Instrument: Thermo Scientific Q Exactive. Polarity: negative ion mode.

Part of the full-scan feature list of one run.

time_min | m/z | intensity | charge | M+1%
2.74 | 130.066 | 1.7e5 | - | -
2.74 | 197.020 | 7.7e4 | - | -
2.74 | 285.207 | 6.5e4 | - | -
2.74 | 130.061 | 6.3e4 | - | -
2.74 | 117.056 | 5.8e4 | - | -
2.74 | 100.946 | 5.4e4 | - | -
2.74 | 160.040 | 5.0e4 | - | -
2.74 | 116.035 | 5.0e4 | - | -
2.74 | 132.923 | 4.9e4 | - | -
2.74 | 461.312 | 4.7e4 | - | -
2.74 | 177.056 | 4.5e4 | - | -
2.74 | 213.052 | 4.1e4 | - | -
2.74 | 211.098 | 3.9e4 | - | -
2.74 | 167.108 | 3.8e4 | - | -
2.74 | 321.211 | 3.3e4 | - | -
2.75 | 395.244 | 6.9e4 | - | -
2.75 | 129.050 | 5.4e4 | - | -
2.75 | 494.334 | 5.2e4 | - | -
2.75 | 120.045 | 4.5e4 | - | -
2.75 | 128.045 | 4.3e4 | - | -
2.75 | 126.936 | 3.7e4 | - | -
2.76 | 154.947 | 3.4e5 | - | -
2.76 | 187.098 | 1.2e5 | - | -
2.76 | 232.979 | 8.6e4 | - | -
2.76 | 80.940 | 6.3e4 | - | -
2.76 | 121.072 | 5.1e4 | - | -
2.76 | 78.941 | 5.0e4 | - | -
2.76 | 120.987 | 4.9e4 | - | -
2.76 | 283.418 | 3.4e4 | - | -
2.76 | 178.051 | 3.4e4 | - | -
2.77 | 389.541 | 3.1e5 | - | -
2.77 | 99.045 | 7.0e4 | - | -
2.77 | 101.981 | 4.6e4 | - | -
2.77 | 187.134 | 4.4e4 | - | -
2.77 | 439.283 | 3.7e4 | - | -
2.77 | 485.231 | 3.5e4 | - | -
2.78 | 196.994 | 1.2e5 | - | -
2.78 | 336.899 | 1.1e5 | - | -
2.78 | 466.302 | 6.8e4 | - | -
2.78 | 173.957 | 5.9e4 | - | -
2.78 | 183.066 | 4.5e4 | - | -
2.78 | 189.067 | 4.3e4 | - | -
2.78 | 483.233 | 3.3e4 | - | -
2.79 | 195.033 | 5.9e4 | - | -
2.79 | 215.010 | 5.7e4 | - | -
2.79 | 396.348 | 3.8e4 | - | -
2.79 | 174.955 | 3.7e4 | - | -
2.80 | 389.533 | 1.6e5 | - | -
2.80 | 217.062 | 1.2e5 | - | -
2.80 | 144.067 | 3.9e4 | - | -
2.80 | 204.971 | 3.4e4 | - | -
2.81 | 74.024 | 7.0e4 | - | -
2.81 | 108.022 | 6.3e4 | - | -
2.81 | 136.017 | 5.9e4 | - | -
2.81 | 417.590 | 5.7e4 | - | -
2.81 | 299.027 | 4.0e4 | - | -
2.81 | 155.947 | 3.5e4 | - | -
2.81 | 170.082 | 3.3e4 | - | -
2.82 | 106.041 | 3.5e5 | - | -
2.82 | 107.036 | 4.0e4 | - | -
2.82 | 116.051 | 3.7e4 | - | -
2.83 | 84.009 | 6.2e4 | - | -
2.83 | 272.884 | 3.8e4 | - | -
2.83 | 128.072 | 3.5e4 | - | -
2.84 | 165.019 | 6.4e4 | - | -
2.84 | 100.004 | 5.1e4 | - | -
2.85 | 185.118 | 6.9e4 | - | -
2.86 | 885.550 | 8.3e4 | 1 | 66
2.86 | 514.285 | 4.2e4 | - | -
2.86 | 254.961 | 4.0e4 | - | -
2.86 | 401.041 | 4.0e4 | - | -
2.86 | 404.016 | 3.6e4 | - | -
2.87 | 94.951 | 6.3e4 | - | -
2.87 | 339.928 | 3.9e4 | - | -
2.87 | 194.940 | 3.5e4 | - | -
2.88 | 276.932 | 7.4e4 | - | -
2.88 | 180.842 | 4.6e4 | - | -
2.89 | 209.046 | 8.4e4 | - | -
2.90 | 108.046 | 5.1e4 | - | -
2.90 | 178.844 | 4.7e4 | - | -
2.91 | 248.080 | 7.9e4 | 2 | 30
2.91 | 95.010 | 5.5e4 | - | -
2.93 | 309.102 | 7.9e4 | - | -
2.93 | 251.013 | 4.6e4 | - | -
2.94 | 365.247 | 2.2e5 | 1 | 20
2.94 | 393.278 | 1.9e5 | 1 | 23
2.94 | 312.909 | 1.4e5 | 1 | 18
2.94 | 258.921 | 1.0e5 | - | -
2.94 | 182.825 | 6.2e4 | - | -
2.94 | 766.540 | 5.8e4 | 1 | 58
2.94 | 762.509 | 4.6e4 | 1 | 53
2.94 | 327.077 | 4.2e4 | - | -
2.95 | 135.895 | 2.6e5 | - | -
2.95 | 138.876 | 1.6e5 | - | -
2.95 | 330.919 | 1.5e5 | 1 | 19
2.95 | 242.176 | 1.3e5 | - | -
2.95 | 140.873 | 5.8e4 | - | -
2.95 | 130.957 | 5.1e4 | - | -
2.95 | 80.894 | 4.8e4 | - | -
2.95 | 329.923 | 3.6e4 | - | -
